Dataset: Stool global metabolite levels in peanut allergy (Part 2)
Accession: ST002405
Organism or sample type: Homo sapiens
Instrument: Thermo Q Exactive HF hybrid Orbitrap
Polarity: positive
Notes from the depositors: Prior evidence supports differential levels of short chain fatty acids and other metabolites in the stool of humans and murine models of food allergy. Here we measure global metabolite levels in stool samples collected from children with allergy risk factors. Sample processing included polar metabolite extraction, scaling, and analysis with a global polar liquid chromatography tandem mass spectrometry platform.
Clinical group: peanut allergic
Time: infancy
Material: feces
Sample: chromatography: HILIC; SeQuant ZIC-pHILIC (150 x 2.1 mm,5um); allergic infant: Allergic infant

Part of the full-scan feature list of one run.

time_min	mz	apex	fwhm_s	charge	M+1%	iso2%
17.89	202.922	1.9e5	19	-	-	-
17.91	88.076	1.6e5	63	-	-	-
17.91	163.133	1.5e5	38	-	-	-
17.91	117.075	1.4e5	8	-	-	-
17.93	147.113	1.4e5	23	-	-	-
18.11	234.078	4.2e5	35	1	4	4
18.11	180.045	3.1e5	43	-	-	-
18.11	171.113	2.5e5	49	-	-	-
18.13	137.984	6.5e5	54	-	-	-
18.13	234.078	4.0e5	17	1	4	4
18.13	146.981	2.4e5	56	-	-	-
18.13	88.076	1.6e5	42	-	-	-
18.15	103.124	4.3e5	34	-	-	-
18.17	152.129	1.8e5	62	-	-	-
18.22	96.958	1.5e5	78	-	-	-
18.24	168.947	3.4e5	40	-	-	-
18.24	162.930	2.3e5	40	-	-	-
18.24	171.150	2.2e5	25	-	-	-
18.24	136.950	1.0e5	43	-	-	-
18.26	90.092	3.9e5	29	-	-	-
18.26	236.184	3.2e5	163	-	-	-
18.28	319.161	5.8e5	18	1	8	-
18.28	202.922	3.6e5	38	-	-	-
18.28	189.135	2.0e5	13	-	-	-
18.28	73.077	1.1e5	25	-	-	-
18.30	163.133	1.8e5	33	-	-	-
18.35	112.108	1.2e5	7	-	-	-
18.35	112.066	1.2e5	8	-	-	-
18.37	188.176	3.1e5	48	-	-	-
18.37	203.956	1.2e5	51	-	-	-
18.41	112.066	2.2e5	8	-	-	-
18.45	112.109	2.9e5	5	-	-	-
18.48	180.045	1.9e5	8	-	-	-
18.52	112.066	5.1e5	11	-	-	-
18.52	202.922	2.4e5	19	-	-	-
18.54	163.133	1.0e5	9	-	-	-
18.56	112.109	4.5e5	5	-	-	-
18.58	112.067	2.9e5	5	-	-	-
18.58	171.150	1.4e5	10	-	-	-
18.60	146.981	1.6e5	16	-	-	-
18.60	180.045	1.1e5	11	-	-	-
18.63	112.109	5.9e5	6	1	6	-
18.65	145.134	6.9e5	5	-	-	-
18.65	162.930	1.6e5	10	-	-	-
18.69	112.066	6.3e5	6	1	6	-
18.69	112.109	5.1e5	5	1	6	-
18.69	137.984	3.6e5	27	-	-	-
18.73	123.595	2.1e5	25	-	-	-
18.73	163.133	1.1e5	10	1	8	-
18.77	111.806	1.2e5	22	-	-	-
18.79	171.113	1.0e5	21	-	-	-
18.83	112.109	7.5e5	5	1	7	-
18.83	134.069	1.3e5	20	-	-	-
18.85	112.066	6.9e5	19	-	-	-
18.85	202.923	1.6e5	20	-	-	-
18.85	168.947	1.4e5	11	-	-	-
18.85	162.930	1.2e5	16	-	-	-
18.85	163.133	1.1e5	12	-	-	-
18.90	114.094	1.3e5	48	-	-	-
18.90	112.099	1.3e5	51	-	-	-
18.94	112.066	7.3e5	16	-	-	-
19.00	112.067	6.3e5	12	-	-	-
19.00	146.981	1.6e5	12	-	-	-
19.07	112.066	7.8e5	11	-	-	-
19.09	147.145	2.5e5	9	-	-	-
19.13	133.098	3.7e5	43	-	-	-
19.13	180.045	1.7e5	64	-	-	-
19.13	171.150	1.6e5	30	-	-	-
19.13	112.370	1.2e5	16	-	-	-
19.13	231.068	1.1e5	14	-	-	-
19.15	123.056	6.8e5	37	1	8	-
19.15	188.176	5.5e5	7	-	-	-
19.15	146.981	1.6e5	11	-	-	-
19.15	359.166	1.2e5	27	-	-	-
19.15	226.087	1.1e5	27	-	-	-
19.17	112.067	5.9e5	5	1	9	-
19.17	234.076	1.5e5	36	-	-	-
19.17	267.114	1.2e5	26	-	-	-
19.17	152.129	1.2e5	33	-	-	-
19.17	137.984	1.1e5	17	1	12	-
19.19	112.075	1.3e5	26	-	-	-
19.21	147.081	6.2e5	16	-	-	-
19.21	163.133	1.3e5	30	-	-	-
19.23	112.066	7.5e5	12	1	7	-
19.23	256.100	1.6e5	31	-	-	-
19.25	315.199	2.1e5	21	-	-	-
19.27	293.217	4.9e5	18	1	12	-
19.27	293.219	4.5e5	18	1	14	-
19.27	358.202	3.1e5	26	1	23	-
19.27	256.102	1.6e5	35	-	-	-
19.27	171.113	1.4e5	25	-	-	-
19.27	359.162	1.4e5	29	1	12	-
19.27	150.055	1.2e5	37	-	-	-
19.29	191.077	6.2e5	33	-	-	-
19.29	156.077	5.1e5	22	-	-	-
19.29	148.110	5.0e5	16	1	10	-
19.29	129.103	3.7e5	17	-	-	-
19.29	213.097	1.3e5	35	-	-	-
19.31	300.339	1.4e5	7	-	-	-
19.31	319.160	1.3e5	35	-	-	-
